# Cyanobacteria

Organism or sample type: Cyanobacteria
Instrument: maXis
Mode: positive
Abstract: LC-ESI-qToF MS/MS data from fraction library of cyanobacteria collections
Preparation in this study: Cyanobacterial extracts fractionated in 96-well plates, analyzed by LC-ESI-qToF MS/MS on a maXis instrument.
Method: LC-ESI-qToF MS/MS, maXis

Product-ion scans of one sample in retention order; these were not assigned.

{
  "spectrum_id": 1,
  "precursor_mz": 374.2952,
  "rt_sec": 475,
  "mz": [347.1834, 343.3114, 342.2722, 338.8893, 337.6958, 326.1973, 318.1900, 297.1735, 285.1649, 267.1608, 236.0376, 218.1586, 217.1250, 187.9868, 164.9973, 148.0363, 121.0651, 106.0647],
  "intensity": [398, 436, 728, 504, 514, 407, 446, 475, 602, 504, 417, 427, 475, 398, 436, 533, 999, 417]
}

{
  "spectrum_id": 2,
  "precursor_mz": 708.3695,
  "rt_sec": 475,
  "mz": [706.4519, 610.3248, 609.3159, 592.3058, 591.3076, 496.2283, 495.2642, 460.2945, 385.1666, 384.2799, 383.2743, 382.2717, 350.2870, 349.2902, 348.2873, 264.1013],
  "intensity": [22, 29, 22, 28, 45, 89, 21, 21, 49, 65, 248, 999, 36, 125, 367, 35]
}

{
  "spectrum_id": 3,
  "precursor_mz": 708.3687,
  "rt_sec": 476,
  "mz": [497.2246, 496.2338, 385.1646, 384.2795, 383.2748, 382.2710, 355.2668, 349.2889, 348.2880, 347.1912],
  "intensity": [21, 53, 49, 63, 300, 999, 22, 110, 406, 26]
}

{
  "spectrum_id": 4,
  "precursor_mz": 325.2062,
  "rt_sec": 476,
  "mz": [323.1966, 296.2846, 295.2831, 294.2798, 290.9110, 287.2124, 267.1639, 265.3164, 258.1008, 207.1801, 193.0860, 190.1655, 189.1646, 184.1711, 143.1422, 123.1171, 119.0914, 114.0906],
  "intensity": [66, 26, 199, 999, 26, 24, 24, 23, 24, 28, 30, 24, 26, 44, 25, 23, 28, 23]
}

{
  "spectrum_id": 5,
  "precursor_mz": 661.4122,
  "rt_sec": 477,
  "mz": [658.8948, 617.3849, 479.2537, 447.2367, 423.2753, 417.3016, 382.2698, 360.2559, 349.2928, 348.2852, 321.2628, 285.1820, 256.0903, 255.1229, 171.0810, 157.9765, 153.0966, 109.0994],
  "intensity": [95, 101, 105, 103, 107, 99, 121, 97, 320, 999, 93, 109, 107, 95, 97, 99, 145, 97]
}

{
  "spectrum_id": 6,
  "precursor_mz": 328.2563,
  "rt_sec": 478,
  "mz": [326.3050, 326.2188, 296.2871, 295.2812, 294.2794, 189.1638, 184.1693, 105.0683],
  "intensity": [187, 29, 21, 313, 999, 39, 29, 30]
}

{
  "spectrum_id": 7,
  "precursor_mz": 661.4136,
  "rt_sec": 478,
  "mz": [661.4133, 659.4233, 615.3909, 576.4456, 521.1317, 511.2556, 467.2897, 454.3143, 452.3184, 382.2687, 353.1798, 349.2902, 348.2858, 334.2697, 309.1496, 295.1559, 220.1740, 220.0086],
  "intensity": [156, 99, 97, 93, 97, 107, 93, 92, 101, 252, 97, 522, 999, 111, 116, 112, 93, 97]
}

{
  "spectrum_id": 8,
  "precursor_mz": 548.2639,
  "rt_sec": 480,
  "mz": [548.2708, 546.3610, 460.2697, 401.1200, 398.2709, 377.8800, 348.3014, 348.2407, 324.1403, 320.8734, 307.0845, 274.0787, 265.1764, 251.1955, 246.1112, 218.1054, 121.1000, 112.9685],
  "intensity": [999, 116, 85, 74, 131, 61, 56, 59, 59, 70, 61, 70, 62, 61, 62, 67, 67, 59]
}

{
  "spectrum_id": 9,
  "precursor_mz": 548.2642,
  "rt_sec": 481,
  "mz": [546.3994, 546.3625, 545.3623, 533.9531, 512.3079, 504.2802, 481.0531, 460.2654, 451.2765, 330.1951, 304.1543, 269.1580, 239.1847, 237.0198, 233.1561, 208.7773, 195.0734, 169.1231],
  "intensity": [303, 455, 999, 298, 388, 264, 298, 505, 264, 264, 320, 286, 281, 269, 258, 354, 309, 309]
}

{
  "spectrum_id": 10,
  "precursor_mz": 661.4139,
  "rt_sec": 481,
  "mz": [607.3891, 592.2150, 551.8114, 509.3165, 463.3099, 463.2865, 382.2699, 362.2917, 349.2905, 348.2842, 342.2749, 305.1304, 299.9376, 295.0970, 209.0765, 185.1373, 143.9691, 139.0728],
  "intensity": [100, 85, 96, 94, 115, 91, 142, 159, 374, 999, 115, 92, 85, 96, 87, 91, 104, 87]
}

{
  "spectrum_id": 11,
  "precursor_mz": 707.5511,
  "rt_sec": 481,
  "mz": [649.3935, 450.1862, 448.2162, 411.2316, 393.2496, 384.3254, 383.2719, 382.2702, 353.9986, 350.2921, 349.2878, 348.2862, 338.6575, 320.2275, 278.1396, 267.0494, 252.1519, 137.0965],
  "intensity": [31, 28, 32, 30, 33, 28, 311, 999, 27, 30, 74, 402, 39, 27, 28, 32, 27, 27]
}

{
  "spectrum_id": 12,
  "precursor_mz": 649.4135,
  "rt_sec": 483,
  "mz": [647.4075, 631.4174, 602.4056, 527.3278, 501.3267, 391.2431, 352.2542, 349.2846, 348.2854, 348.2030, 347.1935, 334.2327, 317.1154, 305.1847, 280.1981, 279.1861, 227.1473, 149.1397],
  "intensity": [183, 126, 97, 91, 109, 87, 105, 214, 999, 86, 111, 84, 84, 105, 99, 157, 86, 86]
}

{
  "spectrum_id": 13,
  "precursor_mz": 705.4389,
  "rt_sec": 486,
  "mz": [672.2393, 655.4245, 535.2752, 475.6564, 460.1833, 405.1806, 384.2718, 383.2737, 382.2714, 382.1987, 379.1931, 358.2437, 349.2908, 348.2863, 327.1253, 283.1317, 247.7879, 178.1289],
  "intensity": [61, 59, 70, 75, 72, 60, 101, 436, 999, 70, 67, 60, 138, 309, 68, 57, 56, 57]
}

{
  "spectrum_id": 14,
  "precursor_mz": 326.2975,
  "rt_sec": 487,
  "mz": [296.2838, 295.2808, 294.2780, 285.2790, 265.7019, 260.8994, 207.1758, 207.1216, 196.2040, 189.1653, 184.1690, 183.1121, 156.1354, 142.0795, 118.8741, 97.0978, 91.0561, 66.9928],
  "intensity": [87, 148, 999, 36, 41, 41, 41, 40, 37, 36, 39, 37, 39, 38, 41, 36, 40, 40]
}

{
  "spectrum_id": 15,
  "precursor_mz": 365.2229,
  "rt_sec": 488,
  "mz": [365.2271, 363.3001, 363.2486, 362.3119, 346.2384, 330.2689, 322.2031, 321.2034, 297.1794, 280.1983, 279.1902, 275.1608, 235.1590, 234.1586, 233.1484, 226.9487, 158.9622, 135.0746],
  "intensity": [999, 97, 211, 112, 68, 69, 100, 170, 83, 72, 222, 410, 192, 420, 73, 128, 129, 101]
}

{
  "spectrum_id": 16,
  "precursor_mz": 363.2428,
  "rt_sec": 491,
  "mz": [361.2851, 361.2262, 361.1703, 360.2866, 346.2507, 345.2349, 330.2761, 329.2650, 328.2611, 325.2771, 276.1610, 275.1626, 236.1316, 235.1298, 234.1591, 223.1321, 158.9655, 121.0259],
  "intensity": [103, 155, 130, 115, 195, 138, 140, 245, 102, 132, 110, 228, 251, 999, 196, 183, 205, 146]
}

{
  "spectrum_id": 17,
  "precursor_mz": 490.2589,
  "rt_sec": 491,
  "mz": [420.3204, 420.1980, 369.6966, 355.2972, 354.2609, 353.2709, 350.2729, 322.2379, 313.2067, 288.9237, 269.2050, 262.9005, 237.1279, 221.1028, 209.1409, 197.0084, 158.9575, 122.0660],
  "intensity": [538, 641, 589, 781, 525, 999, 589, 538, 563, 717, 474, 486, 563, 742, 538, 474, 500, 641]
}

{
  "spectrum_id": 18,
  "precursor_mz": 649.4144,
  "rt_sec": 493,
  "mz": [647.4308, 636.2544, 635.2578, 603.3853, 531.2000, 447.3047, 393.2141, 375.2187, 374.2109, 367.1928, 363.1436, 347.1788, 308.1818, 307.2254, 305.2100, 279.1902, 249.1533, 145.1017],
  "intensity": [999, 353, 385, 692, 353, 366, 542, 431, 359, 542, 418, 555, 477, 398, 424, 483, 535, 385]
}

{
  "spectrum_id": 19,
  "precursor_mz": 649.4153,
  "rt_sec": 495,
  "mz": [607.0076, 605.3874, 604.3839, 603.3931, 547.3377, 475.2785, 399.2700, 395.2461, 373.2105, 369.2375, 367.1917, 347.1786, 329.1850, 307.2239, 279.1929, 279.1609, 263.1592, 173.0911],
  "intensity": [290, 476, 697, 494, 302, 337, 349, 378, 284, 296, 528, 999, 325, 401, 802, 302, 296, 279]
}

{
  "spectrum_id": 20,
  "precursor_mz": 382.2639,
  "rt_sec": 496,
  "mz": [327.7406, 327.2327, 323.1840, 307.2242, 300.2344, 299.7862, 281.8896, 245.1253, 242.9395, 227.1360, 213.0787, 196.1118, 179.1688, 169.1025, 159.1214, 135.1136, 122.0944, 105.0676],
  "intensity": [225, 215, 196, 999, 196, 215, 201, 245, 225, 313, 264, 220, 259, 215, 230, 191, 206, 397]
}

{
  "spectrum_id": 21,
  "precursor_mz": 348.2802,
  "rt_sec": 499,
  "mz": [346.2439, 335.2317, 330.1999, 290.9042, 258.1903, 254.9163, 253.1050, 247.1284, 245.1493, 224.0924, 221.1269, 217.0929, 209.0513, 195.1436, 193.1607, 193.1129, 192.1122, 93.0038],
  "intensity": [505, 321, 306, 239, 260, 239, 275, 999, 316, 250, 255, 260, 280, 275, 239, 367, 336, 234]
}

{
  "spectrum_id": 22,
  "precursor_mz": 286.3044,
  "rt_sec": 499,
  "mz": [286.3085, 284.2897, 238.0388, 237.1886, 219.1782, 208.1774, 207.1732, 189.1658, 177.1669, 171.1383, 147.1079, 144.9049, 125.0949, 121.0620, 119.0848, 109.1036, 107.0860, 96.8608],
  "intensity": [999, 135, 82, 84, 98, 80, 98, 84, 133, 88, 96, 92, 98, 86, 92, 82, 88, 80]
}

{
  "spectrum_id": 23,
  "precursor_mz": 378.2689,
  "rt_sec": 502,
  "mz": [376.3755, 376.3191, 361.2942, 357.1296, 347.1649, 342.1286, 338.2048, 338.0251, 313.1098, 300.9390, 293.1727, 287.9986, 247.0961, 233.1416, 222.0267, 200.1577, 167.0309, 149.0527],
  "intensity": [720, 999, 617, 558, 573, 544, 720, 735, 764, 837, 603, 544, 823, 617, 647, 676, 764, 676]
}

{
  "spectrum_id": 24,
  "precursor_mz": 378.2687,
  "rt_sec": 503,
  "mz": [376.3179, 358.1771, 343.2069, 335.1778, 331.1380, 314.1752, 313.1952, 303.1502, 301.8763, 287.2399, 246.0591, 231.1286, 171.0709, 167.0854, 147.9398, 142.9972, 131.0867, 107.9633],
  "intensity": [999, 297, 285, 297, 251, 257, 257, 245, 245, 240, 263, 268, 297, 234, 263, 274, 234, 234]
}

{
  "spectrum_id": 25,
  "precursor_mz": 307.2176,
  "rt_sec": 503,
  "mz": [305.2512, 305.1900, 305.1670, 291.0847, 287.2298, 271.0961, 265.8878, 246.2402, 223.0130, 207.1360, 207.0680, 197.1538, 193.1168, 186.0657, 131.1072, 121.1005, 107.0862, 105.0742],
  "intensity": [525, 999, 525, 550, 576, 640, 781, 512, 666, 717, 640, 525, 538, 525, 691, 512, 640, 550]
}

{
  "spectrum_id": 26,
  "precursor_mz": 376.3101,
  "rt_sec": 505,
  "mz": [374.2687, 374.2230, 349.1670, 347.1726, 324.1697, 313.1523, 307.6679, 304.1519, 301.1914, 285.1249, 279.1860, 277.1722, 265.2581, 235.1213, 229.0752, 163.1110, 158.9647, 138.0914],
  "intensity": [999, 505, 505, 537, 569, 505, 580, 602, 634, 484, 527, 516, 484, 580, 559, 484, 484, 580]
}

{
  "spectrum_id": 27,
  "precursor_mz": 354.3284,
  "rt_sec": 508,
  "mz": [332.3096, 331.3067, 324.3194, 323.3153, 322.3099, 313.2928, 265.2551, 220.9384, 218.1908, 217.1959, 200.1660, 184.1685, 182.0766, 177.1658, 158.9635, 139.1482, 122.1009, 114.0894],
  "intensity": [60, 96, 44, 179, 999, 108, 68, 46, 47, 44, 51, 46, 54, 45, 51, 53, 57, 58]
}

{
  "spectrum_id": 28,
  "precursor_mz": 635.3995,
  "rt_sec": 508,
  "mz": [633.4293, 632.4222, 517.2222, 499.1499, 484.4520, 465.7547, 393.1952, 380.1936, 376.2322, 277.1420, 275.1707, 265.1247, 252.1334, 226.9484, 209.1288, 201.0935, 174.0982, 155.0877],
  "intensity": [999, 468, 351, 398, 343, 460, 359, 351, 359, 367, 359, 351, 593, 515, 375, 414, 398, 421]
}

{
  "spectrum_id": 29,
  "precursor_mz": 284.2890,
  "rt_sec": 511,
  "mz": [282.2795, 282.1588, 268.1677, 265.2514, 263.1750, 245.0830, 229.2358, 228.2323, 212.1249, 207.1759, 194.9549, 189.1636, 186.0955, 123.1195, 111.0793, 102.0914, 93.0731, 85.0949],
  "intensity": [208, 111, 87, 100, 122, 109, 133, 999, 112, 111, 94, 127, 88, 177, 103, 144, 92, 105]
}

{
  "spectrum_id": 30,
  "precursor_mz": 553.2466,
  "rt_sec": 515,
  "mz": [551.3923, 551.2562, 550.3488, 545.5430, 482.3130, 459.0319, 408.3001, 405.2373, 328.2354, 289.1857, 285.1148, 273.1937, 238.0849, 233.1124, 222.9205, 205.0961, 187.0086, 99.0870],
  "intensity": [999, 381, 381, 483, 432, 610, 415, 466, 424, 398, 474, 373, 517, 584, 466, 390, 483, 424]
}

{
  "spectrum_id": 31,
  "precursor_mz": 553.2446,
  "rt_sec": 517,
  "mz": [550.4155, 550.2509, 529.8780, 487.6905, 419.1827, 401.2717, 396.2440, 388.2381, 323.1415, 318.1803, 300.1989, 299.1964, 281.1691, 273.1702, 229.1682, 173.1514, 116.0633, 105.0728],
  "intensity": [95, 126, 128, 85, 225, 89, 101, 107, 95, 91, 259, 999, 103, 85, 87, 118, 107, 97]
}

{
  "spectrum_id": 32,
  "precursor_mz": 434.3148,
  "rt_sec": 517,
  "mz": [368.1855, 367.1896, 366.2704, 356.2815, 337.2349, 331.1984, 314.1741, 311.0737, 310.1581, 308.2822, 300.2228, 299.1945, 295.1558, 201.1669, 153.0007, 147.0111, 141.9606, 130.9814],
  "intensity": [380, 380, 390, 456, 380, 447, 485, 409, 399, 590, 476, 999, 380, 399, 447, 428, 399, 380]
}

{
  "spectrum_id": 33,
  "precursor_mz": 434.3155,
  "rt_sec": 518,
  "mz": [431.2760, 393.2255, 387.2538, 382.3617, 370.8631, 365.2614, 356.2981, 339.2854, 335.2417, 299.1958, 261.1531, 256.1628, 248.1510, 227.0815, 197.7737, 180.1051, 167.0280, 135.1159],
  "intensity": [305, 248, 290, 254, 259, 295, 419, 636, 269, 999, 269, 274, 259, 259, 316, 254, 259, 269]
}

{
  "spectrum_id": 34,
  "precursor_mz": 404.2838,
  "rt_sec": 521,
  "mz": [384.2719, 378.2791, 368.2906, 355.0901, 340.2976, 313.2717, 305.2078, 292.8966, 279.1920, 275.1279, 267.2031, 256.8869, 253.8875, 247.2139, 187.1009, 138.0891, 120.0838, 105.0728],
  "intensity": [428, 520, 999, 449, 459, 520, 479, 479, 469, 520, 418, 418, 449, 601, 438, 418, 500, 530]
}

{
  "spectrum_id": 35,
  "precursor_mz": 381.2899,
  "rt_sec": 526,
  "mz": [381.2950, 379.2906, 365.1584, 362.7132, 362.2887, 360.2534, 358.2804, 339.2873, 329.1946, 328.2855, 295.2064, 272.1967, 260.1985, 238.1208, 227.1443, 217.1419, 144.1148, 107.0835],
  "intensity": [999, 146, 64, 68, 56, 53, 51, 96, 96, 51, 75, 56, 53, 73, 69, 57, 71, 52]
}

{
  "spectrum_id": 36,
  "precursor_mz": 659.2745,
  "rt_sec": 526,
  "mz": [659.2796, 657.5645, 656.3147, 625.3951, 612.3386, 354.2759, 350.2784, 344.2625, 341.2924, 340.2890, 339.2860, 337.2816, 333.2800, 332.2951, 303.1865, 283.2615, 259.1016, 220.1231],
  "intensity": [119, 27, 27, 27, 27, 36, 27, 26, 67, 247, 999, 32, 53, 31, 34, 32, 29, 29]
}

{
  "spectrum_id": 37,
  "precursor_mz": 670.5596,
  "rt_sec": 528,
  "mz": [356.2854, 355.2793, 354.2762, 340.2892, 339.2868],
  "intensity": [31, 242, 999, 59, 214]
}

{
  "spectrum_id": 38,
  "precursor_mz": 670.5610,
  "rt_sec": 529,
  "mz": [623.9943, 623.2856, 601.3918, 564.2770, 496.3306, 475.3181, 416.2773, 356.2832, 355.2792, 354.2754, 340.2879, 339.2852, 313.0675, 301.1734, 278.9443, 254.1286, 249.1873, 202.0318],
  "intensity": [22, 38, 21, 30, 22, 28, 21, 35, 166, 999, 56, 271, 21, 22, 22, 23, 27, 21]
}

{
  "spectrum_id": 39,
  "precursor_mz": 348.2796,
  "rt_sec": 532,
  "mz": [346.2343, 342.0988, 330.0040, 327.1790, 324.8718, 320.9126, 315.1837, 297.1491, 281.1089, 276.1751, 261.1084, 259.1726, 254.2457, 226.2128, 194.1962, 185.1294, 148.0893, 110.1035],
  "intensity": [733, 622, 488, 555, 433, 544, 466, 444, 444, 567, 466, 633, 999, 533, 555, 488, 422, 567]
}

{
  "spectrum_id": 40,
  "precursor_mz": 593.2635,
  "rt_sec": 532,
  "mz": [591.3908, 590.1641, 551.3028, 546.2676, 534.2463, 533.2476, 511.2462, 462.2401, 461.2376, 424.8360, 423.2130, 407.6721, 407.2221, 319.2426, 279.2033, 265.1473, 159.1190, 157.0993],
  "intensity": [410, 312, 375, 382, 416, 999, 319, 312, 347, 361, 354, 395, 347, 368, 312, 368, 333, 333]
}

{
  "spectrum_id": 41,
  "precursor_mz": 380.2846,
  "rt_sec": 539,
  "mz": [378.3391, 369.1743, 360.2480, 358.2615, 348.7045, 331.2109, 314.2166, 313.2039, 303.8939, 301.2093, 296.1933, 295.1945, 279.1890, 151.0905, 145.9420, 126.0557, 105.0725, 98.0551],
  "intensity": [436, 363, 490, 333, 357, 484, 369, 817, 309, 999, 472, 569, 521, 321, 381, 539, 333, 375]
}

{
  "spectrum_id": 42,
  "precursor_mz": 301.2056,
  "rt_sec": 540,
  "mz": [301.2079, 299.3097, 275.2604, 263.1670, 262.1509, 259.2569, 258.2500, 257.2470, 230.9881, 215.0849, 207.1784, 193.0990, 191.1321, 151.1517, 145.1320, 125.1322, 108.0910, 97.9723],
  "intensity": [999, 162, 65, 81, 75, 91, 314, 130, 75, 86, 90, 75, 104, 84, 82, 65, 70, 72]
}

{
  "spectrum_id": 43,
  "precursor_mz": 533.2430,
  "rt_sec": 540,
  "mz": [531.2972, 531.2316, 517.2402, 516.2446, 515.2418, 506.2619, 505.2609, 501.2228, 500.2160, 489.2570, 487.2465, 476.2087, 473.2271, 471.2494, 461.2311, 342.1754, 279.2352, 172.1676],
  "intensity": [106, 157, 180, 517, 999, 117, 229, 263, 218, 108, 209, 144, 121, 272, 135, 130, 146, 113]
}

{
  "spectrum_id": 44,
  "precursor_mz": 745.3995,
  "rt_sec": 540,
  "mz": [745.4087, 727.4143, 709.3806, 683.4053, 557.3450, 552.1713, 535.2950, 451.3059, 417.1942, 392.3264, 365.3257, 347.2268, 315.1884, 295.1755, 188.1036, 167.0767, 166.0697, 94.0757],
  "intensity": [999, 216, 330, 94, 86, 69, 68, 64, 68, 72, 69, 164, 108, 65, 64, 69, 68, 69]
}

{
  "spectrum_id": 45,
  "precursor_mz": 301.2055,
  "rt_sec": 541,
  "mz": [299.3153, 299.2464, 299.1996, 298.3210, 295.2214, 276.2556, 275.2802, 262.1747, 259.2536, 258.2514, 257.2491, 240.2425, 237.2350, 220.2038, 213.8122, 116.0764, 113.1339, 101.0742],
  "intensity": [156, 156, 172, 266, 164, 237, 176, 209, 201, 999, 311, 221, 209, 205, 192, 156, 180, 184]
}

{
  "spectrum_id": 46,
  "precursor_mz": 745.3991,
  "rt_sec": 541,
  "mz": [743.3865, 709.3768, 701.4164, 683.4107, 590.9249, 571.3399, 557.3392, 479.0578, 465.2275, 433.7528, 334.2073, 331.1592, 315.2005, 307.2074, 301.1777, 274.2212, 221.1352, 175.0453],
  "intensity": [530, 866, 672, 999, 433, 468, 628, 424, 416, 486, 433, 477, 442, 583, 407, 451, 442, 433]
}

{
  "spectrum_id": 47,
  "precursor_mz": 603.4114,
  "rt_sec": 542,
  "mz": [601.4312, 527.4399, 514.3078, 499.2963, 474.3350, 435.2132, 423.3001, 381.3129, 348.2189, 347.2186, 345.1657, 291.1964, 291.1183, 280.1966, 279.1959, 252.9690, 237.2105, 215.0305],
  "intensity": [587, 157, 149, 179, 149, 157, 168, 164, 248, 999, 186, 175, 149, 222, 434, 153, 160, 153]
}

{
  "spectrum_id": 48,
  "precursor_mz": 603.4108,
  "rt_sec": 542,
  "mz": [601.4464, 601.4086, 601.3702, 591.3799, 587.4182, 463.1920, 420.2794, 367.2779, 347.2205, 329.2027, 325.1203, 280.1974, 279.1949, 248.1359, 232.0036, 205.1257, 189.1542, 165.1326],
  "intensity": [604, 294, 484, 205, 183, 190, 179, 186, 999, 213, 257, 347, 779, 172, 194, 175, 172, 209]
}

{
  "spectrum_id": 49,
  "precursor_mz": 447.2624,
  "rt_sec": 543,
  "mz": [427.2240, 401.2742, 381.2992, 380.2852, 379.2787, 349.2899, 348.2900, 337.3078, 331.2266, 303.2283, 294.2252, 285.7370, 272.1028, 257.2466, 220.0976, 135.0570, 122.1058, 113.1360],
  "intensity": [409, 393, 516, 516, 999, 393, 483, 713, 524, 737, 409, 434, 393, 754, 516, 491, 450, 401]
}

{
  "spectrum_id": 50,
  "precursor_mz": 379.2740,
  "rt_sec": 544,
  "mz": [377.3189, 376.3238, 368.6972, 333.1789, 331.2133, 329.1973, 326.1537, 313.2012, 306.2097, 295.1888, 279.1933, 267.2646, 255.2750, 232.1212, 183.1201, 145.0053, 139.1129, 126.0552],
  "intensity": [371, 407, 269, 263, 747, 305, 275, 999, 329, 855, 263, 335, 317, 281, 257, 275, 371, 550]
}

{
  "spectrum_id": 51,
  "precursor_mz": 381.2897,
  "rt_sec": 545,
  "mz": [379.7322, 379.2831, 379.2195, 352.2868, 341.2787, 341.0545, 340.7825, 330.7569, 326.2045, 313.2008, 308.1880, 291.2673, 269.2012, 248.1359, 239.2039, 200.9498, 107.9674, 106.9541],
  "intensity": [170, 999, 166, 177, 162, 177, 184, 199, 177, 328, 181, 166, 232, 162, 181, 173, 195, 170]
}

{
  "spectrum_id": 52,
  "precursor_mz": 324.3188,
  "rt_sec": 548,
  "mz": [322.1978, 317.1938, 294.2754, 269.1420, 268.2611, 254.2472, 252.8638, 248.1700, 239.2373, 237.1362, 232.0059, 173.1355, 129.0952, 112.9875],
  "intensity": [705, 764, 999, 764, 744, 862, 783, 920, 764, 960, 705, 940, 920, 685]
}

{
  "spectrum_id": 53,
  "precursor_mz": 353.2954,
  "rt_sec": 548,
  "mz": [351.2846, 331.9118, 331.3051, 320.7875, 314.2582, 313.2924, 300.1860, 296.2779, 295.2832, 288.9275, 225.1660, 224.1010, 218.9555, 208.0849, 207.1643, 171.1195, 150.1332, 133.0968],
  "intensity": [587, 254, 999, 243, 294, 265, 305, 390, 666, 254, 282, 282, 260, 243, 265, 339, 282, 254]
}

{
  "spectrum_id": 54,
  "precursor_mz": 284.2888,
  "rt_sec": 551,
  "mz": [284.2930, 268.3068, 261.1791, 259.1373, 247.2428, 242.7691, 219.1030, 217.1188, 215.0766, 212.0951, 189.1701, 185.1429, 158.0337, 151.1447, 144.1342, 135.1183, 125.0991, 122.1206],
  "intensity": [999, 27, 43, 27, 34, 31, 28, 30, 33, 32, 44, 36, 27, 33, 33, 38, 30, 31]
}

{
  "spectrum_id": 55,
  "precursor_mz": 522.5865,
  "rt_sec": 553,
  "mz": [520.6135, 518.8665, 509.4837, 481.3728, 467.1302, 447.3032, 359.1935, 357.6937, 344.2078, 301.2115, 298.9222, 279.0759, 265.1798, 263.1941, 252.8698, 237.0904, 189.0990, 169.0898],
  "intensity": [799, 733, 683, 699, 999, 899, 716, 683, 766, 683, 783, 699, 733, 683, 766, 832, 799, 716]
}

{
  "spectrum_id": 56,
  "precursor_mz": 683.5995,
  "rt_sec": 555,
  "mz": [627.3995, 621.4164, 475.2789, 462.2693, 439.1076, 371.1399, 359.2277, 354.3040, 354.2673, 353.3810, 353.3026, 345.1577, 335.2788, 309.2455, 279.1870, 241.0760, 226.9482, 184.2073],
  "intensity": [45, 46, 55, 46, 46, 51, 51, 172, 92, 56, 999, 45, 44, 50, 42, 45, 82, 46]
}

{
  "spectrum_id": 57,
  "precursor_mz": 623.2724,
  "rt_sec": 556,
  "mz": [621.4320, 565.2623, 564.2601, 563.2644, 551.2896, 535.2424, 523.5838, 493.2272, 475.2419, 463.2053, 368.2927, 358.3758, 323.2456, 308.1916, 291.1587, 277.1800, 277.1455, 248.9549],
  "intensity": [424, 411, 588, 999, 303, 417, 272, 379, 272, 278, 266, 266, 335, 361, 278, 379, 430, 285]
}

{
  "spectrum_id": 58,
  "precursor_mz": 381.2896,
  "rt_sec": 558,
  "mz": [379.2920, 379.1505, 378.3128, 364.2966, 363.1844, 357.7843, 318.1591, 313.1872, 306.6908, 280.1822, 256.1632, 237.0753, 187.1472, 158.9635, 147.9442, 123.1037, 109.1007, 105.0689],
  "intensity": [941, 546, 592, 627, 627, 732, 523, 534, 511, 581, 511, 569, 523, 534, 999, 801, 720, 558]
}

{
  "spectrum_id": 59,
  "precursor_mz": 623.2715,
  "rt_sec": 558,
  "mz": [595.2457, 566.2125, 564.2529, 563.2674, 541.8017, 511.2646, 476.2036, 475.2124, 471.3125, 466.8466, 436.2262, 414.3424, 368.2811, 365.2660, 288.9315, 286.8984, 259.1504, 223.1428],
  "intensity": [958, 458, 749, 999, 458, 437, 520, 520, 489, 500, 468, 510, 500, 458, 895, 448, 489, 541]
}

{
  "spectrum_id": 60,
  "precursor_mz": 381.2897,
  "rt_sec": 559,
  "mz": [379.7335, 378.3215, 337.1719, 331.2118, 325.1833, 313.1698, 306.2718, 305.2520, 301.1383, 285.1976, 203.1502, 177.1204, 158.9700, 147.1194, 128.1154, 127.1113, 126.0557, 109.0995],
  "intensity": [317, 300, 382, 253, 329, 394, 300, 241, 264, 270, 317, 300, 270, 270, 347, 317, 294, 999]
}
